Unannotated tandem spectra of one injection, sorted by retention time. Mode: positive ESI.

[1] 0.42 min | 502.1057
m/z  height
367.0338  2
275.1100  7
275.0723  4
168.0321  6
167.0383  11
166.0353  100
149.0602  3
149.0291  4
148.0251  39
145.0482  4
135.0090  4
133.0470  3
133.0140  16
132.0479  25
130.0330  5
127.0414  4
114.0362  13

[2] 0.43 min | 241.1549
m/z  height
241.1521  100
196.0932  16
128.1073  8
84.0816  5

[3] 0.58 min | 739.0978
m/z  height
659.1403  4
512.1270  4
500.0907  5
499.0842  20
498.0914  21
497.0878  96
350.0702  13
335.0350  18
334.0574  5
333.0646  4
332.0592  54
328.0901  7
312.0739  5
311.0805  5
310.0771  36
247.9882  7
245.9924  18
190.0318  4
185.0428  4
168.0312  8
167.0361  9
166.0352  33
150.0216  4
149.0245  7
148.0248  100
145.0503  7
133.0134  6
116.0523  4

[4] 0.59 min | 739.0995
m/z  height
659.1523  4
499.0831  18
498.0907  25
497.0876  86
350.0702  20
335.0346  16
334.0613  7
333.0620  7
332.0585  62
328.0857  4
312.0757  4
311.0823  5
310.0772  33
301.0454  6
247.9885  7
245.9919  15
190.0358  3
185.0421  3
168.0318  6
167.0368  5
166.0355  28
150.0222  10
149.0267  8
148.0243  100
145.0507  6
116.0546  5
114.0367  5
85.0283  3

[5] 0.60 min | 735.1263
m/z  height
512.1246  3
498.0868  13
497.0880  75
350.0700  9
335.0377  11
332.0595  33
329.0908  4
328.0883  15
311.0888  4
310.0779  27
301.0452  3
247.9870  7
246.9945  10
245.9925  60
168.0306  5
167.0394  10
166.0359  100
164.0146  6
150.0202  4
149.0250  3
148.0246  82
146.0074  6
145.0494  17
133.0133  11
132.0463  14
127.0420  4
116.0540  9
114.0385  7

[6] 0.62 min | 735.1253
m/z  height
659.1439  4
498.0889  10
497.0884  79
496.9999  4
350.0668  10
335.0370  13
333.0631  5
332.0613  44
328.0860  18
310.0780  32
301.0492  8
247.9905  10
246.9943  8
245.9917  69
168.0308  11
167.0383  8
166.0359  80
164.0207  6
150.0189  5
148.0251  100
146.0086  4
145.0494  14
133.0111  11
132.0470  12
127.0401  7
114.0381  14
91.0366  4
85.0278  4

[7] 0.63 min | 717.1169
m/z  height
392.0296  3
390.0327  16
311.0807  10
310.0768  55
190.0359  5
177.0219  3
150.0217  4
149.0266  5
148.0250  100
145.0498  9
127.0399  2
116.0517  3
85.0314  3

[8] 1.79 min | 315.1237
m/z  height
152.0182  4
150.0623  17
149.0592  100
105.0344  30

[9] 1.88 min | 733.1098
m/z  height
491.1041  5
329.0411  7
328.0891  11
166.0359  17
166.0205  13
164.0195  100

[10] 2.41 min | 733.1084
m/z  height
622.0299  6
329.0420  7
328.0871  14
166.0364  26
166.0111  9
165.0233  8
164.0188  100
148.0239  6
146.0073  8
145.0492  5

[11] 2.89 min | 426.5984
m/z  height
403.0303  5
379.0340  39
361.0227  21
288.0570  19
287.0549  100
262.0417  10
253.0393  11
237.0269  17
219.0166  9
170.9969  5
158.9955  5
98.9785  4
85.0304  6

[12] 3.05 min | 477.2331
m/z  height
477.2343  66
442.1951  3
418.1891  2
413.1861  1
412.1883  7
347.1122  2
330.1077  5
329.1028  14
311.0884  5
300.0920  2
299.0899  11
281.1578  2
280.1494  5
279.1467  2
235.1353  2
234.1250  4
223.1111  2
222.1133  5
221.1226  1
180.0829  1
152.0427  7
151.0391  100
119.0499  1
114.1039  1

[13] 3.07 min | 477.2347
m/z  height
477.2335  53
442.1896  1
418.1898  1
413.1948  2
412.1832  4
400.1728  1
369.1829  1
347.1156  2
330.1052  2
329.1029  14
312.0898  1
311.0922  3
300.0916  2
299.0913  14
293.1592  1
281.1615  2
280.1523  3
279.1482  2
264.1336  2
235.1258  2
234.1219  4
222.1124  4
179.0706  3
152.0424  9
151.0388  100
147.0457  2
137.0593  1
114.1021  3

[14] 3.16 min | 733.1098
m/z  height
575.1780  7
329.0468  6
328.0873  10
167.0336  5
166.0358  23
165.0211  10
164.0192  100

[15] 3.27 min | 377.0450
m/z  height
244.0926  7
243.0887  46
216.0752  6
202.0135  9
201.0180  15
200.0175  100
149.0646  5
106.0366  5
105.0326  11

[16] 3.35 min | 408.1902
m/z  height
287.0492  100
203.0547  76
191.1399  89
147.1189  87
133.0995  77

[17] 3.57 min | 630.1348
m/z  height
549.1075  2
541.0870  4
523.0741  9
506.0690  3
505.0624  8
487.0552  6
472.0941  6
471.0902  47
466.1026  3
465.1040  12
450.1094  3
449.1096  9
387.0556  4
380.0400  2
379.0363  12
361.0224  7
343.0119  2
309.0357  4
308.0299  5
305.0557  3
304.0534  18
303.0499  100
288.0581  5
287.0548  25
185.0430  5
145.0493  6
127.0384  3
97.0298  3

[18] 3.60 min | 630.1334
m/z  height
541.0862  2
524.0720  2
523.0695  3
506.0654  2
505.0681  6
487.0522  4
472.0922  8
471.0902  46
468.0806  2
465.1031  8
450.1170  2
449.1088  4
380.0421  3
379.0338  9
361.0211  8
309.0374  6
308.0294  5
305.0535  3
304.0532  17
303.0498  100
288.0590  2
287.0542  13
185.0441  6
145.0495  2
127.0364  4
99.0442  2
97.0262  2
85.0300  4

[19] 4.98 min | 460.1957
m/z  height
330.1080  5
329.1012  14
316.0888  3
315.0870  11
313.0972  4
312.0925  12
311.0916  100
300.0858  4
299.0907  27
299.0523  4
284.1015  15
283.0969  64
280.0758  3
279.0657  10
269.0738  3
268.0728  11
252.0748  3
251.0743  9
240.0774  4
239.0741  3
236.0415  4
223.0764  5
212.0831  3

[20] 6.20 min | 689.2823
m/z  height
689.2786  100
673.2691  4
671.2859  8
660.2681  4
659.2598  8
658.2686  14
657.2594  4
622.0322  5

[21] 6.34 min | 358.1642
m/z  height
358.1655  21
335.1900  30
317.1776  12
311.0646  26
293.0560  10
279.0398  8
277.1381  20
261.2194  6
237.0618  17
233.0295  8
228.0573  29
219.0177  10
203.0222  6
191.0399  12
189.0066  10
182.0350  8
177.0074  20
167.0211  33
158.9965  12
156.0366  100
149.0125  48
147.0323  16
140.9851  7
131.0007  28
126.0261  6
119.0192  7
112.9935  6
98.9746  10

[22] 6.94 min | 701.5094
m/z  height
601.5172  5
578.5116  7
577.5146  16
576.5076  48
575.5025  100
573.4877  9
313.2549  5
239.2358  6
184.0710  15
183.0388  7
123.1160  6

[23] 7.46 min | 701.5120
m/z  height
601.5178  4
578.5187  4
577.5170  22
576.5064  47
575.5038  100
575.3903  3
573.4847  4
337.2798  4
314.2785  3
313.2739  14
265.2513  3
263.2352  8
245.2284  3
239.2352  6
184.0770  5
183.0426  9
175.1461  3
163.1469  5
155.0115  4
137.1324  3
135.1155  3
109.1027  7
95.0866  9

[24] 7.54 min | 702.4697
m/z  height
702.4731  10
578.5194  4
577.5148  9
576.5078  14
575.5015  42
575.4144  1
574.4915  2
573.4873  2
337.2750  3
313.2726  4
264.2401  1
263.2375  3
239.2384  2
186.0768  1
185.0754  5
184.0731  100
183.0410  2
124.9972  1
123.1171  2
109.1009  2
104.1116  1
95.0862  2
86.0972  1
85.1004  1

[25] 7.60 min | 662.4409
m/z  height
622.0364  6
535.4003  2
520.4082  2
519.4055  4
385.1495  3
308.2934  5
307.2828  24
306.2784  100
305.2639  3
260.1935  5
259.1887  24
184.0740  3
167.1405  2
149.1347  4

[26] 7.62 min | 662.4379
m/z  height
622.0314  11
520.3037  4
519.2953  5
385.1464  6
337.2737  4
308.2961  6
307.2831  36
306.2785  100
306.2281  4
260.1925  6
259.1904  23
259.1394  3
228.1971  10
184.0729  13
167.1441  3
149.1316  5

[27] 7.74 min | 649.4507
m/z  height
649.4496  100
493.3925  6
338.1088  5
337.1056  21
184.0746  3

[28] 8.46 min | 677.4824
m/z  height
677.4809  94
576.5040  2
551.4989  5
365.1318  11
337.1069  4
185.0774  5
184.0735  100
184.0266  4
125.0006  3

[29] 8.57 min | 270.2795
m/z  height
270.2798  100
228.2306  11
102.0935  5

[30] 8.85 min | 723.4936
m/z  height
723.4948  63
721.4709  5
602.5175  7
601.5200  33
600.5074  12
599.5032  41
598.4895  24
597.4866  61
595.4771  4
578.5146  8
577.5164  14
576.5060  10
575.5038  29
468.2629  4
467.2548  10
443.2538  4
337.2712  7
337.1129  4
265.2558  4
263.2352  6
184.0729  59
183.0401  4
167.0088  10
148.9968  100
121.1028  4
119.0844  4
109.1002  5
95.0848  6

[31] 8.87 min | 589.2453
m/z  height
589.2451  100
587.5573  4
564.2348  3
558.0207  5
534.2558  9
533.2509  32
531.2322  4
530.2186  6
529.2173  12
505.2171  3
493.3870  6
489.3489  4
487.2175  3
467.3719  4
461.2374  4

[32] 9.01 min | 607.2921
m/z  height
607.2918  100
578.2530  1
537.2757  1
536.2729  3
535.2711  8
534.2593  5
533.2545  10
519.2396  1
462.2390  1
461.2355  1
460.2256  1
447.2150  1

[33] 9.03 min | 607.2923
m/z  height
607.2922  100
579.2911  1
578.2557  1
537.2786  1
536.2739  4
535.2709  11
534.2586  6
533.2551  15
519.2385  1
505.2269  1
462.2357  1
461.2322  1
460.2266  1
447.2167  1

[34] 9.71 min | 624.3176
m/z  height
624.3171  2
622.3118  68
622.0263  4
621.6400  1
621.3090  100
594.2814  2
593.2778  5
589.2814  1
575.2662  1
563.2934  3
562.2905  14
561.2874  31
533.2563  2
505.2244  1
462.2381  1
461.2338  3
460.2261  2
459.2188  1

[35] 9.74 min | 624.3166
m/z  height
624.3160  1
622.3109  50
622.0285  13
621.3078  100
594.2808  1
593.2767  4
563.2927  2
562.2898  10
561.2866  24
540.0057  1
533.2556  2
461.2326  2
460.2258  2

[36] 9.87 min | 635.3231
m/z  height
635.3229  100
608.2951  1
607.2941  2
589.2800  1
564.3052  2
563.3000  6
562.2898  8
561.2866  18
535.2710  1
534.2579  1
533.2556  1
461.2317  1
460.2224  1
459.2209  1

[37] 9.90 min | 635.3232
m/z  height
635.3227  100
608.2905  1
607.2935  3
606.2831  1
590.2834  1
589.2808  2
565.3042  1
564.3058  3
563.3004  9
562.2896  10
561.2859  26
535.2644  1
534.2603  1
533.2545  2
519.2410  1
517.2592  1
515.2401  1
487.2509  1
473.2315  1
462.2382  1
461.2329  2
460.2236  1
459.2203  1
447.2188  1

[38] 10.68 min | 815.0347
m/z  height
815.0358  100
812.6056  3
791.5232  4
707.4523  3
691.5066  3
688.6457  3
687.6331  6
631.5533  3
630.5478  6
629.5490  13
604.5327  6
603.5339  6
602.5200  3
601.5099  3
591.4943  7
591.3774  4
579.2740  3
576.5059  3
575.4936  7
533.3265  4
475.2847  4
417.2421  3
378.0440  3
353.2677  4
200.1233  2
185.0797  3
184.0745  20
87.0448  3

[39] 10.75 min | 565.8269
m/z  height
563.2988  35
534.2625  22
533.2549  89
397.6694  22
397.1689  26
396.6701  42
327.3373  29
311.3180  33
310.3110  79
309.3262  25
299.3051  21
283.2824  29
282.2800  100
260.0751  32
242.0634  57
197.1377  21
175.1460  19
173.1330  22
157.1051  18
111.1179  25
109.1034  26

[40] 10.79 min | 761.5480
m/z  height
759.4457  1
636.5902  1
632.5666  3
631.5578  2
579.5325  2
578.5199  4
577.5170  16
576.5064  36
576.4412  2
575.5033  100
573.4869  2
339.1683  3
338.1711  1
337.2740  4
337.1660  2
313.2742  4
263.2360  4
239.2365  4
195.0022  1
184.0730  7
183.0423  8
164.0101  1
155.0112  1
137.1300  1
109.1022  1
97.0992  1
95.0863  3
81.0697  2

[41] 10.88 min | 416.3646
m/z  height
416.3642  31
205.1266  4
192.1124  4
191.1072  26
177.0916  7
164.0795  3
163.0761  4
159.0831  3
153.0854  3
152.0803  11
151.0754  100
150.0672  32
135.1196  3
135.0826  3
123.0826  4
122.0717  4
107.0472  4

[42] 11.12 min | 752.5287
m/z  height
752.5262  18
750.5141  14
749.5046  24
631.5681  3
630.5546  6
629.5506  23
627.5337  8
627.4615  5
626.5182  14
625.5162  44
624.4999  8
623.4999  26
604.5363  6
603.5336  26
602.5245  7
601.5179  9
568.4445  4
567.4431  8
471.2863  4
469.2645  3
467.2543  9
337.1658  6
263.2360  4
184.0734  3
167.0067  8
148.9973  100
123.1159  4
109.1020  3

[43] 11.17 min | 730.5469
m/z  height
727.4767  2
605.5400  11
605.4771  3
604.5380  31
603.5339  100
602.5195  24
601.5176  53
600.5049  6
341.3054  8
339.2872  5
338.2804  3
337.2739  7
293.2082  3
267.2682  3
265.2530  2
264.2375  2
263.2365  7
245.2269  2
183.0404  12
163.1474  2
149.1320  2
137.1323  4
135.1156  2
123.1164  3
121.1006  3
109.1015  4
97.1010  2
95.0853  4

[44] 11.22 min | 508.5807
m/z  height
508.5809  100
506.5644  13
506.5293  9
286.3127  4
282.2801  6
271.2763  4
256.2615  4
254.2494  10

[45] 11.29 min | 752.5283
m/z  height
752.5310  24
750.5091  21
749.5095  41
749.4302  3
748.5021  6
631.5659  4
630.5613  4
629.5520  16
628.5411  4
627.5295  11
627.4608  3
626.5198  12
625.5178  43
624.5065  9
623.4946  31
622.4844  9
604.5372  9
603.5322  24
602.5240  7
601.5168  15
471.2856  4
469.2626  3
467.2549  12
337.1666  5
263.2373  6
184.0727  3
167.0087  9
148.9973  100

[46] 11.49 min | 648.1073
m/z  height
648.1046  100
632.0852  6
525.3610  4
524.4333  4
523.4343  6
505.3380  5
389.2546  5
337.1025  28

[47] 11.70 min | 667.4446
m/z  height
667.4483  100
652.1013  6

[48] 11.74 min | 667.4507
m/z  height
667.4504  100
665.5410  4
505.3294  4
481.3058  4
467.8227  4

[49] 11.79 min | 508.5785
m/z  height
508.5802  100
506.5655  4
109.7160  5

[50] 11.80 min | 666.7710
m/z  height
666.7697  100
663.4398  10
651.4345  9
608.3895  32
607.3951  33
553.3308  11
552.3299  42
551.3346  37
496.2673  33
495.2697  42
439.2036  28

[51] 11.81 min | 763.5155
m/z  height
761.4760  2
663.4463  3
637.4373  2
608.4026  2
607.3895  3
577.5172  4
576.5021  6
575.5005  13
502.4089  2
194.9961  4
102.0720  6
101.0713  100
98.0723  4

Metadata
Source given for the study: food metagenome
MS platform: maXis
Preparation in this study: Standard ethanol extraction; C18 reversed-phase UHPLC; Bruker maXis Impact Q-TOF, positive polarity LC-MS/MS.
Study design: Untargeted metabolomics survey of many fruits, vegetables and herbs as part of the Global FoodOmics project. Each food item is extracted with ethanol and profiled by LC-MS/MS, with solvent blanks between samples.
This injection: extract: ethanol; method: C18 RP-UHPLC, positive mode LC-MS/MS, Bruker maXis Impact; material: arugula
Data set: GFOP - Food - Plate2 fruit vegetable
